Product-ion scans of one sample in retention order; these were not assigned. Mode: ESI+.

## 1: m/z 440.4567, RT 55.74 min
90.940 2
161.023 2
177.136 2
184.120 2
191.020 3
203.097 2
216.179 3
230.176 2
250.169 3
258.266 3
277.308 2
282.198 5
314.369 5
327.265 6
328.309 9
329.179 3
341.387 3
352.402 3
362.776 2
370.800 5
382.363 4
383.338 11
384.452 100
385.318 6
394.456 5
396.407 4
405.260 2
410.681 14

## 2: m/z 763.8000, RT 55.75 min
98.984 1
120.966 1
125.000 5
130.900 1
164.007 2
184.073 70
185.077 17
186.077 13
187.081 3
382.404 100
640.906 1
665.461 2

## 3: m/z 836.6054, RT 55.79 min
184.026 100
185.030 23
186.017 9
207.987 1
262.129 4
523.530 1
629.780 1
651.642 19
652.729 1
749.622 4
754.670 4
776.911 2
778.723 1

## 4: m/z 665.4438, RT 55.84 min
184.108 12
185.117 6
269.224 2
273.903 3
311.250 2
343.189 3
345.317 2
367.386 2
380.847 2
425.358 2
477.729 2
497.419 2
509.550 2
519.593 3
527.473 2
534.960 3
546.995 2
552.843 3
553.533 7
602.808 9
605.731 2
607.613 11
608.529 11
609.597 100
620.664 9
629.726 4
630.698 23
632.207 2
633.726 2
637.858 3
647.144 22
647.788 56
648.758 43
649.832 3
650.797 2
656.779 6

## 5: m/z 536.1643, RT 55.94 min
147.066 10
149.045 61
167.056 10
207.033 1
221.085 16
223.064 12
225.043 5
239.095 6
281.051 100
283.030 1
297.083 1
299.062 92
326.966 13
341.018 16
344.977 26
355.070 4
359.029 15
399.006 2
415.037 50
503.108 2

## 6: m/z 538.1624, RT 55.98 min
147.066 14
149.045 85
150.044 13
151.042 25
167.056 15
221.085 16
222.085 6
223.066 14
224.065 5
225.059 8
239.095 6
281.052 80
282.052 43
283.049 100
284.050 5
299.062 69
300.063 38
301.060 89
302.060 5
326.965 5
327.966 5
328.964 14
341.018 8
342.018 6
343.016 19
344.977 11
345.977 9
346.975 29
359.029 7
360.030 5
361.027 19
415.037 13
416.038 17
417.036 99
418.036 9
505.107 7

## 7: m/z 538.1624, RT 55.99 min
281.160 9
282.154 5
283.117 11
299.147 4
300.181 2
301.126 4
504.463 8
505.243 45
520.351 19
521.220 100

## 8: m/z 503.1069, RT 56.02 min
147.066 18
149.045 100
167.055 17
221.084 25
225.043 1
239.095 8
264.269 4
281.051 77
299.062 69
324.986 2
326.966 23
341.018 19
344.977 44
359.028 19
399.006 2
415.037 50

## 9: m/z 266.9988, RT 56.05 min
97.051 2
152.880 2
207.974 2
222.976 2
223.978 24
224.979 100
248.979 2
249.988 5
250.984 4

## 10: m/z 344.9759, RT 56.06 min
155.015 25
179.060 22
205.041 19
209.185 8
221.245 14
233.279 18
236.076 21
247.270 10
281.092 33
285.356 20
287.078 10
303.163 36
327.339 100
328.139 14
330.133 17

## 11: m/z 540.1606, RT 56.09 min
147.066 11
149.045 66
150.044 15
151.041 49
167.055 11
169.052 8
221.084 8
223.080 12
224.067 4
225.060 10
241.092 6
281.051 27
282.051 30
283.048 94
284.049 31
285.045 37
299.061 26
300.061 28
301.059 100
302.059 34
303.056 42
328.962 9
330.960 9
343.015 13
344.016 8
345.012 12
346.974 20
347.973 11
348.972 20
361.027 13
362.027 8
363.023 11
417.034 28
418.034 23
419.032 83
507.107 9

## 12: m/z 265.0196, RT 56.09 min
109.146 60
125.163 22
127.013 17
149.157 14
153.105 56
163.198 25
167.104 18
179.123 100
191.181 46
195.171 18
197.178 16
204.258 24
205.096 37
206.247 52
229.165 13
249.077 45
250.025 32
255.018 41

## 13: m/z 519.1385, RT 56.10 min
147.065 13
149.045 81
163.044 2
167.055 12
221.085 14
223.063 7
225.043 9
232.054 3
239.095 4
248.981 4
281.051 100
299.062 96
308.341 2
324.988 3
326.966 19
341.017 12
343.937 2
344.976 35
359.028 15
369.902 2
415.036 30
447.728 2
461.467 3

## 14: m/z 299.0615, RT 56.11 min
213.250 100
227.889 84
248.973 96
254.896 74
294.298 80

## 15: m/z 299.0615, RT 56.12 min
128.106 12
143.104 7
157.148 5
167.127 8
169.019 26
179.155 5
185.112 15
198.977 44
199.810 13
203.151 9
211.222 8
213.183 12
224.195 4
225.138 16
240.116 35
241.277 6
243.233 24
253.282 53
257.093 36
264.227 9
271.239 10
281.351 100
282.263 43
283.120 100

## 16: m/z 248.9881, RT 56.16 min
59.051 2
105.144 1
118.068 26
132.064 100
133.158 2
135.097 3
137.163 2
139.092 1
147.108 3
152.176 2
160.097 2
161.202 4
175.198 3
176.132 3
179.044 2
193.175 4
207.016 3
208.097 2
231.199 14
238.976 5
242.228 2

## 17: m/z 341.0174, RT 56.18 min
71.003 1
81.079 5
85.061 2
93.084 1
95.134 3
107.074 1
109.050 2
111.059 1
123.115 4
125.127 1
131.159 5
137.132 2
138.063 1
145.147 2
151.162 3
159.148 1
183.109 1
209.187 2
211.163 1
235.258 2
241.254 2
265.314 3
267.283 10
280.340 1
281.318 4
295.270 3
305.273 6
323.356 16
324.955 100
326.026 57
327.156 4
338.105 2

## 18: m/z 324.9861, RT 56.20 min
222.978 1
264.988 1
265.989 2
309.965 1
324.986 100

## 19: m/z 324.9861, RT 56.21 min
81.084 2
97.118 5
98.864 2
108.966 2
113.153 2
123.137 9
125.071 6
141.086 2
173.083 6
175.115 4
179.184 6
183.159 2
185.231 3
195.113 10
218.270 3
221.103 4
225.128 3
226.119 4
235.193 2
238.242 5
249.245 3
250.100 2
251.223 2
255.242 4
264.992 44
266.008 7
279.350 11
280.307 3
281.328 6
282.180 9
283.228 3
289.307 7
292.309 5
293.177 4
307.267 100
308.086 2

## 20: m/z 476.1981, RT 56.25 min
95.085 1
109.101 1
123.117 2
133.087 1
147.065 12
149.045 75
167.055 13
207.032 16
209.012 5
221.084 100
225.043 73
227.021 2
239.095 38
281.051 44
285.010 4
295.103 48
299.062 42
313.113 6
355.070 9
369.121 24

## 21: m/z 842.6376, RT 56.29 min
184.007 5
387.413 1
586.521 1
655.725 7
656.744 8
657.705 100
659.555 3
701.667 22
744.710 1
755.634 1
783.569 23
784.708 16
799.694 2
824.862 5
825.911 1

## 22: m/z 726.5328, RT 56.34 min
267.335 2
270.285 1
285.339 1
361.371 20
362.369 31
363.423 17
364.384 85
365.357 100
366.336 38
585.688 1
666.642 6
667.640 4
680.692 1
681.667 1
707.696 20
708.697 29

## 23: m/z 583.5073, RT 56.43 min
131.052 1
135.022 1
147.095 1
149.140 1
157.127 1
175.210 1
187.107 1
201.203 2
203.194 3
241.253 1
259.318 1
261.284 2
267.232 2
269.285 6
279.284 36
283.341 2
285.243 6
287.305 2
297.318 1
305.313 1
351.387 1
419.515 2
471.395 7
509.614 4
525.632 2
527.461 100
547.676 3
564.960 2
565.671 18
566.595 2

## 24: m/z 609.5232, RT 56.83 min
133.046 6
145.089 6
161.052 9
183.097 6
197.148 6
199.107 7
201.144 6
203.152 17
211.155 6
213.185 11
221.191 6
245.198 6
267.259 12
269.161 28
277.197 7
279.219 86
281.240 8
285.150 21
287.232 21
295.246 6
303.337 9
305.253 66
311.263 9
355.075 54
451.476 7
517.558 14
519.625 6
525.620 6
535.621 14
551.512 18
552.461 6
553.454 21
573.612 15
590.848 10
591.639 100
592.592 17

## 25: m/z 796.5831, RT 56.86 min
184.037 100
185.083 2
510.387 1
526.513 1
611.684 2
612.718 8
613.693 3
654.732 3
655.760 5
735.656 4
736.653 47
737.629 17
753.632 4

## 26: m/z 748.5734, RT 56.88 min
183.998 100
184.973 25
185.975 7
364.270 14
385.297 5
607.585 3
623.565 2
624.633 7
625.717 1
704.555 3
705.570 14
730.596 4

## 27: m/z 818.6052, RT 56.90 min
184.003 100
184.959 1
508.502 1
632.822 1
633.710 4
635.568 6
677.627 35
759.563 29
800.760 1

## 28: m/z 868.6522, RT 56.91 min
102.015 3
118.157 4
146.981 4
184.073 100
202.061 3
225.797 3
272.971 3
285.280 3
306.009 12
464.095 4
478.327 12
490.329 12
492.384 4
504.343 7
530.008 4
580.552 4
683.597 12
685.515 7
769.304 4
791.832 3

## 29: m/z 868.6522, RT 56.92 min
184.071 5
262.078 2
304.230 1
305.328 1
430.390 2
464.464 2
476.434 5
478.463 4
490.416 6
504.520 2
528.456 2
579.528 2
586.079 3
588.480 2
600.547 4
612.581 6
626.551 2
627.713 2
681.823 3
682.816 3
683.720 100
685.631 3
727.684 25
756.851 2
770.834 2
781.795 2
783.657 2
786.725 2
798.499 1
807.979 2
808.771 32
809.664 14
810.781 69
849.958 4
850.887 11
851.551 1

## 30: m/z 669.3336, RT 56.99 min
151.130 1
277.319 11
295.344 85
340.075 31
649.935 3
650.909 6
652.321 100

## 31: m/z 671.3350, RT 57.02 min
195.154 1
277.220 7
278.333 2
279.320 2
295.270 48
297.290 26
339.971 11
341.019 7
342.005 16
652.291 3
653.395 16
654.345 100

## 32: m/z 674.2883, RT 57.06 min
93.061 6
101.056 6
163.886 7
178.070 5
217.064 5
219.212 6
266.285 7
311.258 67
365.724 5
429.241 6
526.224 5
612.720 6
674.289 100

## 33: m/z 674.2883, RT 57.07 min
339.417 4
364.331 100
390.387 4
392.481 9
576.762 3
614.698 4
617.844 3
628.974 3
629.979 3
639.099 5
655.690 15
656.860 53
657.679 25

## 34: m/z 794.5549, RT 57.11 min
125.000 2
146.982 6
184.073 100
185.077 13
186.078 4
264.269 5
265.253 1
589.520 3
611.501 9
652.535 1
653.547 34
735.494 5

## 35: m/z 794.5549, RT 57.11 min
184.007 39
185.008 5
264.272 4
527.509 1
611.616 9
614.712 7
632.696 1
651.697 4
652.684 28
653.656 100
735.558 46

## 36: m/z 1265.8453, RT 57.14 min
423.280 6
570.704 8
576.513 9
615.755 14
617.719 11
632.409 5
633.709 19
634.822 7
650.635 5
690.467 9
763.622 5
794.914 20
796.868 17
807.885 18
811.988 7
815.369 8
820.700 6
829.759 13
832.625 11
900.840 26
929.765 9
934.019 7
952.851 10
955.853 10
957.972 28
958.953 100
967.701 15
977.158 6
998.011 13
1009.724 8
1065.928 15
1112.035 6
1124.125 12
1196.717 18
1248.109 6
1249.245 14

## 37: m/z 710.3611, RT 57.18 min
184.072 14
264.228 11
350.320 9
355.349 4
385.439 9
428.309 5
530.488 16
544.708 5
547.518 4
548.666 6
557.584 5
564.563 4
579.416 3
585.603 86
586.556 100
589.692 3
597.574 4
605.332 4
634.568 4
636.217 5
647.765 8
649.472 4
651.078 3
651.749 3
653.652 9
654.620 18
664.450 7
665.559 10
667.645 5
668.886 4
674.622 9
675.643 4
691.814 14
692.803 42
693.681 18
701.605 3

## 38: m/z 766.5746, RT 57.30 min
183.973 100
480.405 3
526.390 13
611.685 1
625.600 69
643.667 2
668.586 7
706.632 3
707.600 18
723.559 26

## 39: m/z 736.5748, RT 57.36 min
125.000 2
184.073 100
185.077 25
186.077 10
736.576 3

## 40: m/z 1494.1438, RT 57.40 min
734.147 3
734.808 96
735.745 79
736.797 2
748.721 14
749.744 13
760.799 100
761.755 94
762.710 2
774.750 14
775.777 14
846.912 1
917.783 6
918.787 5
943.830 5
944.819 6
1435.408 2
1436.354 10

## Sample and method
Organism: Homo sapiens
Instrument: LTQ Orbitrap Velos
Run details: method: lipidomics LC-MS/MS, positive mode, HSS T3, LTQ Orbitrap Velos; time: 0 h; treatment: mock infection (no virus); material: primary lung fibroblasts
Study: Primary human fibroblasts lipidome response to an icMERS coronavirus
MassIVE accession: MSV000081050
